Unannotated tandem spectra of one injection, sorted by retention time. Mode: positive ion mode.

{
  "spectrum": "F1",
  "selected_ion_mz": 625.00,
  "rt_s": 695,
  "m_z": [98.962, 100.076, 124.087, 201.047, 270.281, 279.093, 284.295, 285.299, 369.297, 399.309, 413.324, 443.333, 455.279, 457.290, 457.342, 458.353, 487.359, 501.376, 502.380, 509.344, 525.350, 525.851, 526.352, 534.376, 545.402, 589.427, 592.568, 620.409],
  "rel_int": [22, 23, 16, 41, 14, 40, 99, 19, 18, 13, 43, 23, 18, 20, 100, 17, 16, 52, 13, 37, 94, 49, 15, 30, 31, 17, 15, 16]
}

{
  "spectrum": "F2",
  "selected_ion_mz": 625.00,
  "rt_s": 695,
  "m_z": [98.962, 100.076, 124.087, 201.046, 279.094, 284.295, 301.076, 369.298, 399.311, 413.324, 443.335, 455.278, 457.288, 457.340, 458.346, 487.360, 501.377, 509.344, 510.347, 524.339, 525.350, 525.852, 526.353, 534.376, 545.402, 592.566, 612.556, 620.408],
  "rel_int": [23, 25, 17, 41, 41, 72, 14, 17, 15, 39, 26, 18, 20, 100, 23, 15, 40, 50, 15, 13, 87, 46, 14, 13, 24, 13, 23, 17]
}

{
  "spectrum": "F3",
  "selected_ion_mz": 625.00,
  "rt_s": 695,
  "m_z": [98.962, 100.076, 124.087, 201.047, 255.233, 279.094, 283.263, 284.295, 301.077, 369.297, 399.310, 413.323, 443.334, 455.279, 457.289, 457.321, 457.342, 458.339, 487.359, 501.376, 509.344, 525.349, 525.852, 545.403, 592.566, 612.556, 613.558, 620.411],
  "rel_int": [28, 32, 20, 81, 32, 74, 34, 56, 26, 25, 20, 48, 36, 26, 24, 56, 97, 33, 20, 45, 84, 100, 50, 27, 19, 66, 26, 21]
}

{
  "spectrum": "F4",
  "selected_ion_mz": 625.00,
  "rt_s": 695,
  "m_z": [98.962, 100.076, 124.087, 201.048, 255.232, 279.094, 283.263, 284.295, 301.077, 369.297, 413.324, 443.334, 455.278, 457.287, 457.334, 458.339, 487.361, 495.328, 501.376, 509.344, 510.348, 525.349, 525.851, 545.275, 592.567, 612.557, 613.560, 620.409],
  "rel_int": [18, 23, 15, 38, 31, 39, 37, 21, 18, 18, 30, 25, 19, 15, 100, 24, 16, 15, 25, 60, 16, 56, 29, 16, 15, 71, 27, 15]
}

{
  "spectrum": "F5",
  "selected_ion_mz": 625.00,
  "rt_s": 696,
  "m_z": [98.962, 100.076, 124.087, 201.047, 255.232, 279.094, 283.263, 301.075, 369.298, 413.323, 443.334, 455.278, 457.329, 458.337, 487.360, 495.332, 501.377, 509.345, 510.350, 525.349, 525.851, 531.327, 545.275, 545.406, 592.566, 612.556, 613.559, 620.409],
  "rel_int": [17, 19, 14, 34, 31, 35, 37, 14, 14, 24, 25, 15, 100, 21, 11, 20, 20, 56, 15, 38, 17, 12, 32, 12, 16, 77, 27, 12]
}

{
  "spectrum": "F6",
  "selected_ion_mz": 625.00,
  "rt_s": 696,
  "m_z": [98.962, 100.076, 201.046, 255.232, 279.094, 283.264, 301.076, 313.168, 369.297, 413.324, 443.333, 455.279, 457.289, 457.329, 458.338, 495.332, 501.376, 509.345, 510.349, 517.314, 525.348, 525.853, 531.328, 545.274, 592.566, 612.557, 613.560, 623.378],
  "rel_int": [18, 24, 36, 33, 43, 35, 19, 19, 16, 26, 31, 18, 25, 100, 19, 37, 18, 57, 17, 16, 26, 15, 16, 65, 23, 78, 31, 21]
}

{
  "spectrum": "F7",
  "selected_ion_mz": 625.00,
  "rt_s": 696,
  "m_z": [98.962, 100.076, 201.047, 255.231, 279.094, 283.263, 301.076, 313.167, 315.159, 367.335, 385.347, 413.324, 443.334, 457.291, 457.315, 457.345, 495.330, 501.375, 509.345, 517.313, 525.351, 531.327, 545.274, 546.278, 592.566, 612.556, 613.559, 623.376],
  "rel_int": [24, 24, 50, 28, 47, 32, 23, 31, 19, 21, 21, 29, 40, 41, 50, 41, 72, 22, 52, 34, 24, 19, 100, 23, 32, 78, 29, 45]
}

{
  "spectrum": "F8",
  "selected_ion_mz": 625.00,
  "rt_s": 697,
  "m_z": [98.962, 100.076, 201.047, 255.232, 279.094, 282.223, 283.264, 301.076, 301.211, 313.168, 315.161, 367.337, 385.346, 413.325, 443.333, 455.280, 457.296, 457.343, 466.535, 495.330, 496.333, 509.345, 517.313, 545.275, 546.277, 592.567, 612.556, 623.378],
  "rel_int": [19, 21, 44, 19, 47, 20, 21, 19, 18, 32, 19, 35, 33, 26, 39, 23, 58, 35, 18, 84, 21, 30, 45, 100, 21, 35, 46, 66]
}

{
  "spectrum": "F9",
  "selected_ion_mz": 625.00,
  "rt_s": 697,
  "m_z": [98.962, 100.076, 159.117, 201.047, 279.094, 282.222, 284.295, 301.076, 301.212, 313.168, 315.161, 367.336, 385.347, 413.324, 443.333, 455.278, 455.335, 457.294, 457.346, 495.330, 496.332, 509.345, 517.313, 545.274, 546.278, 592.567, 612.556, 623.377],
  "rel_int": [18, 19, 16, 41, 46, 22, 16, 21, 23, 32, 20, 47, 42, 20, 35, 23, 16, 52, 28, 93, 25, 24, 43, 100, 21, 32, 25, 76]
}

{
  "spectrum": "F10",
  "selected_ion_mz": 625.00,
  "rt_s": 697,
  "m_z": [98.962, 100.076, 159.117, 201.047, 279.093, 282.222, 284.295, 301.075, 301.211, 313.168, 315.160, 367.335, 368.339, 385.346, 413.323, 443.334, 455.277, 455.334, 457.292, 457.347, 495.330, 496.333, 509.342, 517.311, 545.273, 546.276, 592.567, 623.377],
  "rel_int": [21, 23, 19, 43, 42, 23, 21, 17, 25, 32, 21, 53, 18, 49, 22, 38, 28, 18, 43, 27, 87, 22, 25, 41, 100, 20, 38, 65]
}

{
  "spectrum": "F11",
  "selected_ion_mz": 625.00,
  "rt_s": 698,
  "m_z": [98.962, 100.076, 159.117, 201.047, 279.094, 282.223, 284.295, 301.075, 301.212, 313.168, 315.161, 367.336, 368.338, 385.346, 413.323, 443.333, 455.276, 457.292, 457.348, 495.329, 496.333, 509.344, 517.313, 540.535, 545.273, 546.277, 592.566, 623.376],
  "rel_int": [19, 22, 18, 42, 41, 22, 21, 17, 22, 31, 20, 54, 17, 45, 22, 43, 35, 44, 25, 64, 17, 27, 33, 20, 100, 21, 28, 39]
}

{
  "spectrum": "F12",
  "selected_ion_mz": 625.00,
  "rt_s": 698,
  "m_z": [98.962, 100.076, 201.047, 279.094, 282.222, 284.294, 301.076, 313.168, 315.161, 367.336, 385.347, 413.323, 443.334, 455.277, 455.335, 457.293, 457.348, 487.361, 495.329, 509.345, 517.312, 540.535, 545.273, 546.278, 550.520, 592.566, 620.412, 623.378],
  "rel_int": [22, 23, 44, 44, 17, 19, 23, 28, 17, 39, 38, 23, 40, 39, 17, 39, 28, 18, 45, 33, 20, 23, 100, 21, 18, 21, 21, 22]
}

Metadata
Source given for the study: cover crops
Sample: setting: hydroponic; method: UPLC T3 column, positive mode, Q-TOF DIA; material: root exudate
Study: CoverCrop RootExudates LCMS/MS DIA
